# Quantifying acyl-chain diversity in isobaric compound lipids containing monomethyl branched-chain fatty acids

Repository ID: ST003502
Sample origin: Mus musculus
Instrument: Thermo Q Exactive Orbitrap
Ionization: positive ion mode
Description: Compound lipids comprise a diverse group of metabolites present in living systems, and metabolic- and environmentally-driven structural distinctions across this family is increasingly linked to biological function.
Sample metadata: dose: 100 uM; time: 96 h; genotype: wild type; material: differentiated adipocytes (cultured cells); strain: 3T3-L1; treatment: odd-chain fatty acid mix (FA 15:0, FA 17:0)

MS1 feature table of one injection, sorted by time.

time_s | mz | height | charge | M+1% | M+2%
1657 | 839.8213 | 2.2e6 | 1 | 28 | -
1657 | 509.4921 | 1.8e6 | 1 | 33 | 9
1657 | 852.8366 | 1.8e6 | 1 | 58 | 18
1657 | 831.7194 | 1.2e6 | 1 | 49 | 20
1657 | 613.5705 | 3.6e5 | 1 | 62 | -
1658 | 880.8683 | 2.9e6 | 1 | 59 | 22
1658 | 866.8519 | 1.7e6 | 1 | 67 | 19
1659 | 537.4895 | 9.6e5 | 1 | 36 | -
1659 | 1608.5034 | 7.1e5 | 1 | 122 | 65
1660 | 565.5187 | 2.7e6 | 1 | 37 | 9
1660 | 894.8838 | 1.9e6 | 1 | 68 | -
1660 | 914.8528 | 1.1e6 | 1 | 73 | -
1660 | 961.8940 | 8.5e5 | - | - | -
1660 | 974.9096 | 5.5e5 | 1 | 69 | -
1661 | 822.7901 | 3.6e6 | 1 | 52 | 27
1661 | 937.8185 | 2.4e6 | 1 | 68 | 22
1661 | 1002.9415 | 9.4e5 | 1 | 72 | 23
1661 | 1016.9573 | 7.4e5 | 1 | 73 | 27
1661 | 988.9255 | 7.3e5 | 1 | 72 | -
1661 | 827.7450 | 6.3e5 | 1 | 64 | -
1661 | 984.8934 | 5.6e5 | 1 | 78 | -
1661 | 953.7924 | 5.0e5 | 1 | 68 | 22
1661 | 240.2682 | 4.4e5 | - | - | -
1665 | 888.8372 | 1.7e6 | - | - | -
1665 | 926.8531 | 1.0e6 | 1 | 70 | -
1665 | 893.7921 | 3.5e5 | 1 | 71 | -
1667 | 904.8714 | 3.8e5 | 1 | 54 | -
1668 | 927.7772 | 1.3e6 | 1 | 61 | 23
1669 | 976.9257 | 2.6e6 | 1 | 68 | 26
1669 | 935.8778 | 2.3e6 | - | - | -
1669 | 990.9410 | 2.2e6 | 1 | 69 | 26
1669 | 962.9093 | 2.1e6 | 1 | 71 | -
1669 | 948.8931 | 1.6e6 | 1 | 70 | -
1669 | 881.7924 | 1.0e6 | 1 | 61 | 21
1669 | 900.8384 | 4.4e5 | 1 | 63 | -
1669 | 859.8105 | 5.1e5 | 1 | 63 | 25
1672 | 938.8558 | 4.3e5 | 1 | 75 | -
1673 | 822.7537 | 4.0e6 | 1 | 52 | -
1673 | 848.7693 | 3.0e6 | 1 | 58 | -
1673 | 820.7382 | 3.0e6 | 1 | 54 | -
